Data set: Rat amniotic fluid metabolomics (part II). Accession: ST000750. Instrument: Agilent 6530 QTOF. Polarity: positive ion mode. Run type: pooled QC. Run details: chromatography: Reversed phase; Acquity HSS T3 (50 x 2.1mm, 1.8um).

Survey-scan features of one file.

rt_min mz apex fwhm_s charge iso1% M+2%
23.08 803.547 1.2e4 2 - - -
23.09 391.287 2.1e4 3 1 28 -
23.10 393.299 4.3e4 5 1 26 -
23.11 319.265 3.3e5 3 1 22 3
23.11 179.109 2.1e5 3 2 23 -
23.11 338.237 7.6e4 3 2 46 -
23.11 341.246 4.1e4 3 1 24 -
23.11 287.238 2.4e4 3 1 23 -
23.12 453.334 1.7e4 8 1 35 -
23.15 167.109 5.3e4 2 2 17 -
23.15 295.262 1.8e4 3 1 24 -
23.15 187.623 1.7e4 2 2 23 -
23.18 323.227 1.2e5 4 1 20 3
23.18 423.253 1.1e5 4 1 25 39
23.18 364.253 1.0e5 3 1 23 5
23.18 607.497 2.6e4 3 1 38 9
23.18 382.228 2.5e4 4 1 27 39
23.18 182.630 2.3e4 4 2 27 -
23.18 329.243 2.2e4 3 1 25 -
23.18 407.252 1.7e4 3 1 37 -
23.19 891.705 1.4e4 5 1 58 -
23.22 645.293 5.4e4 3 1 41 11
23.22 584.258 3.0e4 5 - - -
23.23 583.256 7.7e4 3 1 36 -
23.23 613.266 3.1e4 3 1 43 14
23.24 360.325 2.2e6 4 1 26 3
23.24 338.343 1.1e6 4 1 24 3
23.24 675.677 6.3e5 3 1 48 12
23.24 422.295 8.7e4 5 1 27 5
23.24 759.629 7.2e4 3 1 51 15
23.24 357.316 6.0e4 3 2 51 -
23.24 863.315 5.8e4 2 2 124 -
23.24 697.659 3.7e4 4 1 49 12
23.24 525.982 3.1e4 3 2 75 -
23.24 694.648 2.3e4 2 2 104 -
23.24 777.601 1.4e4 4 1 51 51
23.25 188.648 9.9e4 5 2 26 -
23.25 209.162 4.0e4 5 2 29 -
23.25 440.268 1.4e4 5 - - -
23.25 394.262 3.5e4 5 1 28 40
